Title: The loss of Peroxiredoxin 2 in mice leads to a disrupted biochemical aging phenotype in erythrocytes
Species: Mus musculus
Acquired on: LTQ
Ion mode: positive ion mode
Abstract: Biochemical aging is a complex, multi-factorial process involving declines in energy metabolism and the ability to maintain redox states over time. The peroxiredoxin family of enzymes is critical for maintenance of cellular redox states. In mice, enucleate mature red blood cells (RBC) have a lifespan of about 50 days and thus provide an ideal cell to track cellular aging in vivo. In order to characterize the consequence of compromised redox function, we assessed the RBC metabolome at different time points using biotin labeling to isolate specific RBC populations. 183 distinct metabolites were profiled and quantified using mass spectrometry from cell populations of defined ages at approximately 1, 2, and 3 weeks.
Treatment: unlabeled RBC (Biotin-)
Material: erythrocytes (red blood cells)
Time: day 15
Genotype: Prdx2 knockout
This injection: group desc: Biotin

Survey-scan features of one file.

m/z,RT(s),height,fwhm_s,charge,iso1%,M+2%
604.5,360,3.1e4,4,-,-,-
762.4,360,3.0e4,3,-,-,-
464.5,360,2.2e4,2,-,-,-
819.3,360,5.4e4,3,-,-,-
701.6,360,2.8e4,3,1,70,-
746.5,360,2.6e4,4,-,-,-
459.3,360,2.4e4,6,-,-,-
403.4,360,2.0e4,2,-,-,-
512.4,360,2.0e4,3,-,-,-
372.5,360,1.8e4,3,-,-,-
958.4,360,1.5e4,5,-,-,-
731.3,360,1.4e4,5,-,-,-
792.3,360,8.4e4,9,1,81,-
836.4,360,6.1e4,2,-,-,-
701.3,360,4.7e4,3,1,41,-
822.4,360,3.9e4,3,-,-,-
731.9,360,2.5e4,3,-,-,-
879.8,360,2.5e4,3,-,-,-
469.0,360,2.4e4,2,-,-,-
954.5,360,1.5e4,3,-,-,-
972.4,360,1.3e4,3,-,-,-
445.4,361,5.4e4,3,-,-,-
510.2,361,4.1e4,3,-,-,-
612.1,361,3.8e4,3,-,-,-
530.2,361,3.3e4,5,-,-,-
327.1,361,2.3e4,4,-,-,-
592.5,361,2.3e4,3,-,-,-
900.7,361,1.9e4,3,-,-,-
591.5,361,1.7e4,5,-,-,-
440.1,361,8.1e4,4,-,-,-
705.6,361,7.9e4,3,1,72,-
848.5,361,5.1e4,3,-,-,-
798.1,361,3.5e4,1,-,-,-
894.6,361,2.9e4,2,-,-,-
862.8,361,2.4e4,2,-,-,-
752.6,361,1.7e4,2,-,-,-
524.1,362,7.3e4,2,-,-,-
517.7,362,2.5e4,3,-,-,-
873.2,362,2.2e4,3,-,-,-
754.5,362,1.9e4,5,-,-,-
690.7,362,1.4e4,2,-,-,-
824.6,362,8.4e4,2,-,-,-
365.5,362,2.9e4,2,-,-,-
839.8,362,2.7e4,4,-,-,-
756.7,362,2.6e4,2,-,-,-
556.3,362,2.2e4,1,-,-,-
313.5,362,1.4e4,5,-,-,-
512.3,363,8.4e4,2,1,37,-
822.1,363,1.8e4,5,-,-,-
540.6,363,1.5e4,3,-,-,-
476.3,363,1.1e4,2,-,-,-
129.1,363,5.8e4,6,-,-,-
835.5,363,5.0e4,10,-,-,-
875.7,363,1.5e4,2,-,-,-
834.5,363,5.6e4,6,-,-,-
133.1,363,4.3e4,3,-,-,-
823.2,363,2.4e4,3,-,-,-
842.1,363,2.2e4,2,-,-,-
457.4,363,1.3e4,3,-,-,-
281.2,363,1.2e4,5,-,-,-
999.2,363,1.2e4,3,-,-,-
477.9,363,1.1e4,2,-,-,-
130.2,364,5.8e4,8,-,-,-
765.7,364,2.3e4,3,-,-,-
330.1,364,2.2e4,3,-,-,-
837.4,364,2.1e4,3,-,-,-
522.6,364,1.5e4,5,-,-,-
139.1,364,1.2e4,2,-,-,-
386.3,364,1.2e4,4,-,-,-
141.2,364,1.1e4,4,-,-,-
720.4,364,4.9e4,4,-,-,-
406.3,364,2.9e4,6,-,-,-
284.2,364,1.9e4,6,-,-,-
316.3,364,1.7e4,6,-,-,-
662.4,365,2.6e4,3,-,-,-
764.5,365,2.2e4,6,-,-,-
286.7,365,1.7e4,2,-,-,-
228.5,365,1.6e4,2,-,-,-
423.3,365,1.6e4,3,-,-,-
237.3,365,1.4e4,4,-,-,-
586.5,365,1.2e4,4,-,-,-
221.4,365,1.1e4,2,-,-,-
232.2,365,3.8e4,6,-,-,-
323.4,365,3.6e4,8,-,-,-
306.3,365,2.1e4,3,-,-,-
842.7,365,1.8e4,2,-,-,-
868.5,365,1.6e4,4,-,-,-
132.3,365,1.5e4,7,-,-,-
318.1,365,1.3e4,4,-,-,-
680.0,365,1.2e4,4,-,-,-
638.3,365,1.2e4,4,-,-,-
843.6,365,3.2e4,3,-,-,-
399.4,365,3.2e4,7,-,-,-
528.0,365,3.1e4,3,-,-,-
406.7,365,2.9e4,3,-,-,-
346.2,365,2.2e4,2,-,-,-
449.5,365,2.0e4,6,-,-,-
159.2,365,1.8e4,3,-,-,-
343.4,365,1.7e4,3,-,-,-
301.1,365,1.5e4,4,-,-,-
467.9,366,5.5e4,2,-,-,-
453.3,366,4.7e4,6,-,-,-
849.6,366,4.0e4,4,-,-,-
701.0,366,2.8e4,6,-,-,-
190.1,366,2.7e4,6,-,-,-
222.0,366,2.2e4,4,-,-,-
892.4,366,2.1e4,4,1,84,-
127.2,366,1.9e4,5,-,-,-
219.0,366,1.8e4,3,-,-,-
380.5,366,1.8e4,5,-,-,-
226.1,366,1.6e4,4,-,-,-
351.0,366,1.4e4,3,-,-,-
326.7,366,8.0e4,6,-,-,-
824.7,366,7.7e4,6,-,-,-
820.7,366,6.3e4,3,1,71,-
817.7,366,6.1e4,2,-,-,-
407.6,366,5.4e4,9,-,-,-
844.4,366,3.9e4,3,-,-,-
439.4,366,3.6e4,4,-,-,-
213.0,366,2.4e4,4,-,-,-
740.2,366,2.3e4,5,-,-,-
664.3,366,1.9e4,6,-,-,-
227.1,366,1.9e4,4,-,-,-
288.2,366,1.8e4,5,-,-,-
888.2,366,1.8e4,5,-,-,-
877.9,366,1.7e4,2,-,-,-
162.1,366,1.7e4,6,-,-,-
691.8,366,1.6e4,3,-,-,-
366.0,366,1.4e4,4,-,-,-
116.3,366,1.2e4,9,-,-,-
843.3,367,4.0e4,2,-,-,-
332.8,367,3.7e4,6,-,-,-
681.9,367,3.0e4,2,-,-,-
645.7,367,2.6e4,1,-,-,-
477.6,367,2.4e4,2,-,-,-
652.3,367,2.2e4,9,-,-,-
313.3,367,1.8e4,3,-,-,-
475.4,367,1.6e4,4,-,-,-
855.0,367,1.5e4,5,-,-,-
587.4,367,1.4e4,1,-,-,-
425.1,367,6.6e4,1,-,-,-
431.4,367,6.2e4,6,1,45,-
329.9,367,6.0e4,4,-,-,-
832.4,367,3.7e4,4,-,-,-
647.2,367,3.5e4,2,1,40,-
853.0,367,3.5e4,3,-,-,-
846.5,367,3.4e4,3,-,-,-
894.5,367,3.2e4,11,-,-,-
320.3,367,2.6e4,2,-,-,-
542.3,367,2.5e4,4,-,-,-
344.2,367,2.3e4,14,-,-,-
870.5,367,2.1e4,4,-,-,-
731.4,367,2.1e4,5,-,-,-
689.5,367,2.1e4,4,-,-,-
471.3,367,2.0e4,4,-,-,-
703.6,367,1.9e4,2,-,-,-
838.7,367,1.9e4,6,-,-,-
556.2,367,1.8e4,3,-,-,-
237.9,367,1.7e4,6,-,-,-
463.4,367,1.5e4,4,-,-,-
521.9,367,1.4e4,3,-,-,-
371.4,367,1.4e4,4,-,-,-
427.2,367,4.7e4,13,-,-,-
437.3,367,2.9e4,6,-,-,-
791.2,367,2.5e4,2,-,-,-
470.2,367,2.3e4,12,-,-,-
531.4,367,1.8e4,4,-,-,-
300.2,367,1.8e4,8,-,-,-
274.0,367,1.8e4,3,-,-,-
885.9,367,1.6e4,2,-,-,-
921.3,367,1.5e4,5,-,-,-
462.4,367,1.2e4,4,-,-,-
573.3,367,1.1e4,3,-,-,-
412.5,368,8.7e4,3,-,-,-
738.2,368,6.5e4,4,1,48,-
399.1,368,5.1e4,2,-,-,-
191.1,368,3.6e4,15,-,-,-
659.4,368,3.6e4,4,-,-,-
189.1,368,3.3e4,11,-,-,-
338.0,368,3.3e4,5,-,-,-
852.6,368,3.2e4,6,-,-,-
681.4,368,2.9e4,4,-,-,-
690.2,368,2.3e4,3,-,-,-
547.3,368,2.2e4,9,-,-,-
381.4,368,2.1e4,11,-,-,-
712.4,368,2.0e4,4,-,-,-
293.2,368,1.9e4,4,-,-,-
379.5,368,1.8e4,3,-,-,-
388.2,368,1.7e4,6,-,-,-
291.1,368,1.7e4,18,-,-,-
564.3,368,1.6e4,5,-,-,-
534.2,368,1.3e4,3,-,-,-
889.1,368,1.3e4,6,-,-,-
803.7,368,8.8e4,7,-,-,-
330.8,368,7.4e4,5,-,-,-
360.3,368,6.6e4,15,-,-,-
774.5,368,6.1e4,4,1,51,-
435.9,368,5.9e4,3,-,-,-
428.1,368,5.7e4,3,-,-,-
495.3,368,5.0e4,11,-,-,-
384.4,368,4.7e4,6,-,-,-
375.2,368,4.2e4,4,-,-,-
490.2,368,4.0e4,6,-,-,-
498.3,368,4.0e4,6,-,-,-
383.4,368,3.4e4,14,-,-,-
296.1,368,3.0e4,7,-,-,-
215.1,368,2.8e4,8,-,-,-
352.3,368,2.6e4,10,-,-,-
866.2,368,2.4e4,2,-,-,-
343.7,368,2.3e4,4,-,-,-
319.2,368,2.3e4,12,-,-,-
334.9,368,2.3e4,5,-,-,-
672.8,368,2.2e4,4,-,-,-
759.4,368,2.1e4,4,-,-,-
416.3,368,2.1e4,6,-,-,-
858.7,368,2.0e4,4,-,-,-
722.9,368,1.8e4,3,-,-,-
475.1,368,1.7e4,4,-,-,-
285.2,368,1.7e4,6,-,-,-
578.5,368,1.7e4,4,-,-,-
630.3,368,1.6e4,2,-,-,-
684.6,368,1.2e4,3,-,-,-
905.5,368,1.1e4,3,-,-,-
592.6,368,1.1e4,3,-,-,-
503.2,369,5.7e4,8,-,-,-
429.1,369,4.3e4,2,1,45,-
874.5,369,4.2e4,7,-,-,-
774.1,369,4.2e4,5,-,-,-
876.4,369,3.9e4,5,1,76,-
616.0,369,3.7e4,3,-,-,-
393.2,369,3.7e4,8,-,-,-
376.1,369,3.5e4,4,-,-,-
895.5,369,3.4e4,4,-,-,-
899.6,369,2.9e4,5,1,80,-
822.1,369,2.7e4,4,-,-,-
790.3,369,2.7e4,6,-,-,-
897.8,369,2.6e4,4,1,84,-
660.2,369,2.6e4,3,-,-,-
290.2,369,2.6e4,4,-,-,-
682.4,369,2.5e4,4,-,-,-
922.5,369,2.1e4,4,1,92,-
845.8,369,2.0e4,3,-,-,-
481.3,369,1.9e4,4,-,-,-
640.3,369,1.6e4,3,-,-,-
260.1,369,1.4e4,7,-,-,-
697.6,369,1.3e4,3,-,-,-
489.4,369,5.3e4,2,-,-,-
637.5,369,4.9e4,3,1,44,-
840.3,369,4.1e4,2,-,-,-
839.4,369,3.1e4,4,-,-,-
305.0,369,3.0e4,6,-,-,-
864.3,369,2.2e4,4,-,-,-
798.8,369,1.9e4,3,-,-,-
648.9,369,1.8e4,3,-,-,-
634.6,369,1.4e4,4,-,-,-
615.5,369,7.8e4,2,-,-,-
526.2,369,6.7e4,4,-,-,-
819.7,369,5.9e4,2,-,-,-
413.3,369,5.1e4,4,-,-,-
160.4,369,4.5e4,6,-,-,-
593.6,369,4.2e4,4,1,49,-
872.5,369,3.8e4,4,-,-,-
878.5,369,3.8e4,4,-,-,-
301.2,369,3.4e4,6,-,-,-
491.2,369,3.1e4,4,-,-,-
386.4,369,2.9e4,6,-,-,-
239.2,369,2.8e4,14,-,-,-
450.1,369,2.8e4,5,-,-,-
862.3,369,2.4e4,3,-,-,-
322.6,369,2.4e4,7,-,-,-
321.7,369,2.3e4,5,-,-,-
333.7,369,2.3e4,6,-,-,-
706.0,369,2.2e4,3,-,-,-
770.2,369,2.1e4,6,-,-,-
308.9,369,1.8e4,6,-,-,-
461.2,369,1.8e4,4,-,-,-
476.2,369,1.8e4,4,-,-,-
499.2,369,1.7e4,6,-,-,-
757.9,369,1.7e4,3,-,-,-
522.6,369,1.6e4,4,-,-,-
736.0,369,1.4e4,4,-,-,-
207.8,370,8.5e4,9,-,-,-
789.4,370,7.5e4,4,-,-,-
425.1,370,6.5e4,3,-,-,-
802.5,370,6.3e4,9,-,-,-
746.5,370,5.5e4,4,1,64,-
280.1,370,3.8e4,12,-,-,-
467.1,370,3.3e4,3,-,-,-
700.6,370,3.2e4,4,-,-,-
331.9,370,3.2e4,10,-,-,-
250.0,370,3.0e4,3,-,-,-
345.2,370,2.7e4,5,-,-,-
281.2,370,2.7e4,4,-,-,-
264.1,370,2.6e4,4,-,-,-
550.6,370,2.3e4,3,-,-,-
464.1,370,2.0e4,14,-,-,-
265.1,370,2.0e4,21,-,-,-
287.3,370,1.9e4,8,-,-,-
754.4,370,1.8e4,7,-,-,-
778.4,370,1.8e4,4,-,-,-
370.3,370,1.7e4,6,-,-,-
566.2,370,1.6e4,3,-,-,-
374.1,370,1.5e4,5,-,-,-
749.4,370,1.3e4,2,-,-,-
312.3,370,6.8e4,2,-,-,-
400.2,370,5.5e4,4,-,-,-
510.0,370,4.7e4,6,-,-,-
834.4,370,4.7e4,3,-,-,-
524.5,370,4.2e4,3,-,-,-
752.3,370,3.8e4,3,1,53,-
768.5,370,3.6e4,2,-,-,-
480.3,370,3.5e4,3,-,-,-
385.4,370,3.1e4,7,-,-,-
903.6,370,2.8e4,5,-,-,-
220.3,370,2.6e4,6,-,-,-
542.2,370,2.5e4,4,-,-,-
369.4,370,2.2e4,8,-,-,-
871.5,370,2.0e4,6,-,-,-
497.0,370,1.6e4,3,-,-,-
475.5,370,1.6e4,4,-,-,-
373.3,370,1.5e4,6,-,-,-
513.8,370,1.3e4,8,-,-,-
223.0,371,5.9e4,8,-,-,-
803.4,371,5.3e4,3,-,-,-
304.7,371,5.0e4,6,-,-,-
833.0,371,4.6e4,3,-,-,-
313.3,371,4.1e4,3,-,-,-
251.1,371,3.5e4,3,-,-,-
405.1,371,3.4e4,6,-,-,-
509.1,371,3.3e4,4,-,-,-
339.2,371,2.8e4,5,-,-,-
776.5,371,2.7e4,5,1,71,-
869.9,371,2.7e4,2,-,-,-
377.3,371,2.7e4,14,-,-,-
389.3,371,2.6e4,13,-,-,-
458.0,371,2.5e4,3,-,-,-
271.1,371,2.5e4,7,-,-,-
693.5,371,1.1e4,4,-,-,-
809.5,371,6.2e4,5,-,-,-
571.4,371,5.4e4,2,-,-,-
362.1,371,5.2e4,3,-,-,-
278.2,371,4.8e4,4,-,-,-
303.9,371,4.7e4,11,-,-,-
800.2,371,3.9e4,3,-,-,-
387.4,371,3.4e4,4,-,-,-
534.3,371,3.0e4,3,-,-,-
294.1,371,2.6e4,8,-,-,-
873.6,371,2.6e4,4,-,-,-
796.5,371,2.3e4,10,-,-,-
269.2,371,2.3e4,23,-,-,-
553.3,371,2.2e4,5,-,-,-
314.3,371,2.2e4,4,-,-,-
533.5,371,2.2e4,3,-,-,-
310.1,371,2.1e4,8,-,-,-
678.4,371,1.9e4,5,-,-,-
492.2,371,1.5e4,7,-,-,-
493.5,371,1.5e4,6,-,-,-
624.2,371,1.4e4,3,-,-,-
762.4,371,1.4e4,3,-,-,-
575.6,371,1.2e4,2,-,-,-
307.0,371,8.6e4,13,-,-,-
407.5,371,5.8e4,8,-,-,-
549.4,371,5.4e4,2,-,-,-
356.2,371,4.9e4,10,-,-,-
212.1,371,4.5e4,5,-,-,-
328.3,371,4.4e4,4,-,-,-
284.0,371,3.7e4,3,-,-,-
868.4,371,3.7e4,5,-,-,-
584.0,371,3.3e4,4,1,56,-
268.2,371,3.2e4,13,-,-,-
292.4,371,3.2e4,2,-,-,-
364.4,371,3.2e4,5,-,-,-
225.1,371,3.1e4,31,-,-,-
267.2,371,3.0e4,7,-,-,-
270.2,371,3.0e4,8,-,-,-
415.3,371,2.8e4,7,-,-,-
258.2,371,2.6e4,9,-,-,-
457.2,371,2.6e4,8,-,-,-
778.8,371,2.4e4,2,-,-,-
600.3,371,2.4e4,8,-,-,-
253.1,371,2.3e4,6,-,-,-
541.3,371,2.2e4,5,-,-,-
261.2,371,2.2e4,6,-,-,-
844.8,371,2.1e4,3,-,-,-
380.1,371,2.0e4,8,-,-,-
610.8,371,2.0e4,3,-,-,-
546.7,371,1.9e4,6,-,-,-
388.3,371,1.9e4,3,-,-,-
622.2,371,1.7e4,4,-,-,-
722.2,371,1.5e4,4,-,-,-
734.5,371,1.5e4,3,-,-,-
372.2,371,1.0e4,6,-,-,-
766.3,372,6.6e4,4,1,46,-
213.0,372,4.0e4,4,-,-,-
520.4,372,3.6e4,2,-,-,-
508.1,372,3.3e4,6,-,-,-
308.1,372,3.1e4,15,-,-,-
446.4,372,2.8e4,10,-,-,-
902.5,372,2.3e4,7,-,-,-
730.3,372,2.3e4,6,-,-,-
